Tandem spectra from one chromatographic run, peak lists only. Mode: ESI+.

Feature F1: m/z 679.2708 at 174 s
485.091 (1), 467.208 (1), 391.098 (2), 367.158 (2), 366.149 (22), 365.146 (100), 339.122 (2), 338.118 (10), 337.113 (53)

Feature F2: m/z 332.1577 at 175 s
330.234 (1), 215.027 (2), 150.067 (10), 149.064 (100), 123.121 (3), 116.111 (10), 115.041 (1), 106.041 (2), 105.036 (24), 84.085 (1)

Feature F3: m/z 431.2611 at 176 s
353.215 (12), 303.095 (100), 229.122 (24), 207.074 (9), 203.143 (12), 201.131 (16), 193.055 (13), 187.075 (15), 165.059 (19), 159.081 (15), 154.127 (9), 151.043 (87), 149.064 (12), 147.050 (15), 139.040 (10), 132.106 (14), 123.047 (13), 86.101 (19)

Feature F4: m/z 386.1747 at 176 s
386.175 (100), 367.196 (4), 343.118 (4), 323.214 (8), 322.212 (28), 297.188 (4), 278.150 (4), 247.090 (6), 232.123 (7), 201.140 (10), 200.136 (50)

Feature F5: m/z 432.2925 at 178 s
415.264 (19), 395.233 (4), 327.210 (5), 303.093 (4), 249.071 (12), 233.083 (5), 231.061 (12), 221.147 (4), 213.048 (3), 177.118 (33), 175.102 (4), 149.065 (3), 134.093 (14), 133.090 (100), 105.037 (4), 90.066 (4), 89.063 (78), 87.047 (5)

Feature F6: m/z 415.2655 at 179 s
413.236 (7), 395.219 (6), 259.094 (8), 249.071 (16), 247.031 (8), 241.113 (20), 239.132 (52), 239.073 (16), 235.090 (6), 231.061 (18), 216.125 (7), 213.048 (10), 202.113 (10), 177.117 (16), 149.065 (9), 133.089 (81), 89.062 (100), 87.046 (10)

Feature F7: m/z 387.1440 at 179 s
387.143 (2), 267.082 (3), 254.078 (2), 250.074 (7), 249.072 (97), 249.015 (2), 247.035 (2), 233.060 (2), 232.064 (6), 231.060 (100), 214.053 (3), 213.048 (33), 195.038 (6), 193.044 (4), 189.049 (1), 175.032 (2), 140.072 (3), 105.037 (2)

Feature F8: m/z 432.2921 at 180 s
415.266 (11), 303.090 (4), 261.119 (5), 257.078 (6), 249.071 (21), 247.094 (4), 233.084 (5), 231.061 (17), 221.141 (6), 213.049 (4), 177.117 (27), 151.046 (7), 149.063 (8), 134.092 (9), 133.089 (100), 107.073 (8), 105.035 (8), 89.062 (85)

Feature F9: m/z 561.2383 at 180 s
527.178 (2), 406.159 (1), 405.154 (6), 389.150 (4), 388.146 (17), 387.144 (100), 338.121 (1), 337.114 (9), 305.097 (1), 289.067 (1), 267.083 (3), 251.073 (1), 250.073 (7), 249.071 (85), 232.064 (4), 231.060 (47), 213.048 (11), 86.100 (1)

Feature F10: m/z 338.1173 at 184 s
338.117 (100), 301.148 (14), 285.073 (28), 267.055 (13), 235.092 (45), 219.149 (16), 217.080 (28), 215.029 (35), 197.019 (13), 179.005 (22), 149.063 (20), 105.038 (24)

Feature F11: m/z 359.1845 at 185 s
285.067 (4), 237.078 (3), 236.094 (7), 235.092 (100), 234.084 (5), 233.075 (32), 218.086 (7), 217.082 (95), 215.066 (16), 199.070 (21), 197.052 (3), 181.056 (3), 163.080 (54), 161.063 (3), 137.064 (3), 106.040 (4), 105.037 (42), 95.051 (3)

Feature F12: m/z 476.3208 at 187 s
460.301 (2), 459.295 (14), 415.264 (3), 283.180 (3), 267.162 (4), 265.146 (6), 249.117 (2), 233.083 (5), 221.143 (5), 181.055 (3), 177.118 (34), 149.064 (3), 134.094 (9), 133.090 (100), 131.075 (3), 90.067 (8), 89.063 (88), 87.048 (6)

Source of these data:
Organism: Homo sapiens
Mass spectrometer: maXis
Preparation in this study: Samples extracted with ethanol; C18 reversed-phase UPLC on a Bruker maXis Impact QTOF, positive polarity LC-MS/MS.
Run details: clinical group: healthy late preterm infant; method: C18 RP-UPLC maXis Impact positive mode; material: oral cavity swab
